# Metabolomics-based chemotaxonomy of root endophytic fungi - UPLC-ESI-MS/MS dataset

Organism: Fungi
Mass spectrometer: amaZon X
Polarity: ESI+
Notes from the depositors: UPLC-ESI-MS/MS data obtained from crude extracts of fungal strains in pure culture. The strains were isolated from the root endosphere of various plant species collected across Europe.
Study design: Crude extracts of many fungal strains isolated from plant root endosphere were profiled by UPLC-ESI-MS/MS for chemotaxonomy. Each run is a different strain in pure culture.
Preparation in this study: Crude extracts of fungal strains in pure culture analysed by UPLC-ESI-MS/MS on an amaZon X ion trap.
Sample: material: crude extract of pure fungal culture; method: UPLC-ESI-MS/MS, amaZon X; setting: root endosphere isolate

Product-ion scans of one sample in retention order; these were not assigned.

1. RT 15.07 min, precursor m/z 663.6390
495.134 : 149 / 496.072 : 46 / 497.010 : 44 / 551.188 : 766 / 552.251 : 320 / 553.265 : 52 / 607.311 : 999 / 608.293 : 240 / 609.157 : 46 / 617.840 : 59

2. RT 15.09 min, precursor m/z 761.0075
236.030 : 67 / 480.200 : 999 / 481.173 : 356 / 482.207 : 47 / 498.194 : 469 / 499.169 : 107

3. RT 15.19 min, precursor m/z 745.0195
607.280 : 160 / 608.308 : 48 / 663.362 : 999 / 664.388 : 478 / 665.362 : 88 / 667.414 : 41

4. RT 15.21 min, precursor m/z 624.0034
226.959 : 875 / 287.012 : 887 / 375.022 : 804 / 457.272 : 826 / 519.429 : 999 / 544.366 : 902 / 547.401 : 921 / 589.326 : 803 / 605.244 : 812 / 606.467 : 759

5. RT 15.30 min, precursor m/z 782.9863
502.148 : 835 / 503.109 : 360 / 520.261 : 343 / 521.259 : 489 / 596.397 : 999 / 719.390 : 755 / 720.400 : 679 / 737.554 : 307 / 777.530 : 296 / 778.441 : 539

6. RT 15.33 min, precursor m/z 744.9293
607.261 : 173 / 657.437 : 112 / 663.400 : 999 / 664.337 : 459 / 665.241 : 101 / 665.467 : 73 / 666.348 : 62 / 741.580 : 42

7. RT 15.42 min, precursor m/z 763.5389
413.132 : 307 / 414.169 : 117 / 529.269 : 871 / 530.202 : 247 / 547.265 : 606 / 548.110 : 234 / 548.290 : 91 / 680.783 : 108 / 681.368 : 999 / 682.277 : 591

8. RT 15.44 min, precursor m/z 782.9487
502.193 : 593 / 503.189 : 519 / 596.332 : 330 / 599.478 : 472 / 705.511 : 241 / 719.286 : 380 / 721.481 : 254 / 777.550 : 783 / 778.481 : 665 / 779.555 : 999

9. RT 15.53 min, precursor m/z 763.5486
530.133 : 91 / 548.232 : 187 / 599.476 : 84 / 621.430 : 999 / 622.442 : 474 / 623.315 : 84 / 682.290 : 158 / 719.389 : 663 / 720.355 : 346 / 721.473 : 103

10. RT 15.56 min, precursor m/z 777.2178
221.056 : 122 / 362.987 : 431 / 364.023 : 129 / 419.045 : 405 / 420.048 : 98 / 475.139 : 669 / 476.090 : 202 / 695.297 : 999 / 696.264 : 413 / 697.276 : 112

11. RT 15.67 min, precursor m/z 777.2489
250.740 : 591 / 363.897 : 413 / 421.022 : 414 / 475.126 : 666 / 476.255 : 387 / 595.362 : 902 / 695.165 : 999 / 696.340 : 440 / 719.454 : 659 / 756.460 : 447

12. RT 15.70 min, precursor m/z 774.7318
362.983 : 950 / 418.985 : 733 / 475.066 : 930 / 545.335 : 305 / 621.375 : 229 / 625.241 : 444 / 695.300 : 999 / 696.326 : 342 / 705.414 : 848 / 737.609 : 239

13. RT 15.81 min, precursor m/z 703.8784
262.953 : 155 / 418.954 : 999 / 419.983 : 113 / 558.334 : 112 / 569.318 : 814 / 570.276 : 296 / 616.553 : 102 / 621.339 : 223 / 622.298 : 104 / 623.368 : 76

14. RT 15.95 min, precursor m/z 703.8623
352.959 : 350 / 418.955 : 902 / 435.022 : 472 / 438.054 : 480 / 484.116 : 288 / 569.218 : 999 / 618.616 : 380 / 661.587 : 251 / 668.459 : 316 / 702.300 : 394

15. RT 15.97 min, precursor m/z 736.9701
236.029 : 175 / 456.230 : 999 / 457.212 : 276 / 474.241 : 486 / 475.242 : 129 / 480.201 : 523 / 481.209 : 149 / 498.236 : 164 / 499.240 : 53

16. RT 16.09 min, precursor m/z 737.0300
236.028 : 177 / 456.175 : 999 / 457.226 : 260 / 474.225 : 498 / 475.239 : 120 / 480.210 : 508 / 481.216 : 207 / 498.237 : 166 / 499.262 : 45

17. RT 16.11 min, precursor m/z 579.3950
266.022 : 203 / 331.009 : 292 / 339.022 : 428 / 424.272 : 234 / 493.022 : 241 / 501.023 : 235 / 535.451 : 329 / 560.364 : 778 / 561.681 : 323 / 577.435 : 999

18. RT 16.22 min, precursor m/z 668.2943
586.357 : 448 / 587.351 : 999 / 588.298 : 163

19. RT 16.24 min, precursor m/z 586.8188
474.176 : 839 / 475.185 : 227 / 476.159 : 58 / 530.240 : 999 / 531.230 : 274

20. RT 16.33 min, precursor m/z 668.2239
586.362 : 332 / 587.328 : 999 / 588.289 : 204 / 621.215 : 45

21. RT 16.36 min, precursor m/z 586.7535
371.944 : 157 / 474.090 : 719 / 475.122 : 79 / 476.184 : 66 / 530.186 : 999 / 530.510 : 135 / 531.316 : 570 / 532.142 : 75 / 533.273 : 68 / 569.069 : 70

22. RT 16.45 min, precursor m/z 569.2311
301.016 : 744 / 311.212 : 999 / 326.949 : 857 / 370.981 : 502 / 483.240 : 448 / 487.231 : 442 / 495.198 : 287 / 551.398 : 574 / 553.380 : 468 / 567.476 : 315

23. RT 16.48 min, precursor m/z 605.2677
194.835 : 202 / 308.962 : 316 / 333.116 : 247 / 442.991 : 273 / 462.461 : 226 / 523.139 : 536 / 586.335 : 242 / 587.022 : 227 / 587.929 : 317 / 603.381 : 999

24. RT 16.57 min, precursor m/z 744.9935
489.322 : 122 / 535.095 : 66 / 601.245 : 71 / 607.256 : 148 / 661.212 : 82 / 663.371 : 842 / 664.334 : 999 / 665.278 : 82 / 672.385 : 70 / 686.709 : 65

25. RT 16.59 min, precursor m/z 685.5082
358.803 : 484 / 428.950 : 634 / 430.832 : 792 / 513.084 : 659 / 617.400 : 501 / 622.334 : 496 / 666.434 : 999 / 666.598 : 802 / 667.498 : 783 / 668.376 : 725

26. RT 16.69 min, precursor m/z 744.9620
308.925 : 131 / 476.116 : 83 / 578.806 : 115 / 608.400 : 129 / 661.354 : 157 / 663.383 : 758 / 664.372 : 999 / 664.912 : 108 / 666.388 : 170 / 743.406 : 106

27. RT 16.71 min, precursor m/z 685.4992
428.704 : 557 / 431.222 : 305 / 515.292 : 399 / 517.273 : 432 / 666.711 : 999 / 666.966 : 364 / 667.403 : 734 / 667.620 : 759 / 668.355 : 403 / 683.540 : 343

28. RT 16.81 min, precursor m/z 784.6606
502.291 : 384 / 522.292 : 457 / 597.458 : 322 / 598.475 : 999 / 599.392 : 509 / 721.505 : 802 / 722.450 : 701 / 779.436 : 832 / 780.325 : 366 / 781.413 : 478

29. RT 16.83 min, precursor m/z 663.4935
495.154 : 154 / 496.013 : 129 / 523.378 : 417 / 551.185 : 727 / 552.184 : 322 / 607.271 : 999 / 608.296 : 213 / 644.243 : 117 / 647.261 : 133 / 661.340 : 195

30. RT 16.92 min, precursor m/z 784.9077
522.285 : 279 / 597.379 : 579 / 598.395 : 298 / 599.438 : 181 / 721.401 : 999 / 722.468 : 652 / 779.358 : 345 / 780.312 : 165 / 780.577 : 228 / 781.637 : 196

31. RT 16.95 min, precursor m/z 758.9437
478.160 : 440 / 501.253 : 999 / 502.151 : 489 / 503.227 : 360 / 505.039 : 525 / 671.412 : 779 / 675.217 : 492 / 677.351 : 736 / 712.334 : 392 / 751.483 : 607

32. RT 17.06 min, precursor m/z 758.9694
496.200 : 587 / 502.181 : 999 / 503.212 : 283 / 551.397 : 225 / 575.027 : 241 / 577.275 : 236 / 633.369 : 317 / 671.480 : 472 / 753.456 : 385 / 757.300 : 430

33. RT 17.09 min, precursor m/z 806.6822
623.420 : 999 / 624.471 : 381 / 625.410 : 76 / 747.470 : 926 / 748.451 : 430 / 749.436 : 63 / 804.835 : 40

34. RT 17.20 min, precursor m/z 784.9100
522.092 : 227 / 597.324 : 211 / 598.366 : 472 / 599.362 : 250 / 721.382 : 999 / 722.448 : 690 / 754.584 : 186 / 779.433 : 531 / 780.447 : 183 / 781.496 : 255

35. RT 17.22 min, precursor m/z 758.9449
477.999 : 675 / 479.193 : 446 / 495.901 : 338 / 496.109 : 543 / 498.176 : 445 / 502.201 : 999 / 566.991 : 386 / 575.311 : 388 / 739.672 : 450 / 755.117 : 366

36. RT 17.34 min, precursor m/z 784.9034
502.280 : 552 / 503.202 : 309 / 504.323 : 340 / 522.199 : 676 / 597.427 : 999 / 683.532 : 300 / 699.959 : 332 / 721.312 : 410 / 722.389 : 482 / 748.147 : 307

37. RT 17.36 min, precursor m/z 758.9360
340.928 : 387 / 478.086 : 761 / 496.244 : 986 / 497.119 : 334 / 498.220 : 310 / 502.144 : 747 / 661.304 : 484 / 713.742 : 328 / 738.618 : 316 / 757.358 : 999

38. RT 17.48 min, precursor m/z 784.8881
372.118 : 629 / 502.140 : 676 / 503.153 : 465 / 522.262 : 999 / 602.512 : 447 / 681.522 : 490 / 705.490 : 463 / 718.616 : 476 / 723.553 : 506 / 760.901 : 751

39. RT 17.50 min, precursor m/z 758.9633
496.022 : 555 / 498.166 : 999 / 501.994 : 498 / 575.295 : 405 / 673.117 : 411 / 698.278 : 408 / 699.428 : 439 / 732.459 : 396 / 741.608 : 506 / 741.842 : 732

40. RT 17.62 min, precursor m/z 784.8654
479.995 : 820 / 502.089 : 999 / 503.241 : 953 / 511.099 : 717 / 516.326 : 955 / 598.459 : 753 / 698.585 : 686 / 698.934 : 574 / 701.210 : 638 / 770.523 : 762

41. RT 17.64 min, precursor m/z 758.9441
267.085 : 506 / 480.084 : 592 / 503.146 : 680 / 514.928 : 926 / 575.348 : 651 / 681.179 : 817 / 724.400 : 554 / 734.366 : 572 / 741.272 : 606 / 757.283 : 999

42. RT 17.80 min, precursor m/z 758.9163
291.991 : 999 / 342.771 : 270 / 518.334 : 306 / 531.334 : 453 / 675.803 : 651 / 676.509 : 231 / 712.741 : 322 / 713.079 : 344 / 729.241 : 702 / 739.772 : 392

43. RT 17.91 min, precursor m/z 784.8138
253.022 : 410 / 383.023 : 151 / 477.186 : 259 / 501.084 : 225 / 586.274 : 298 / 601.284 : 162 / 683.303 : 500 / 697.496 : 269 / 714.525 : 999 / 766.983 : 425
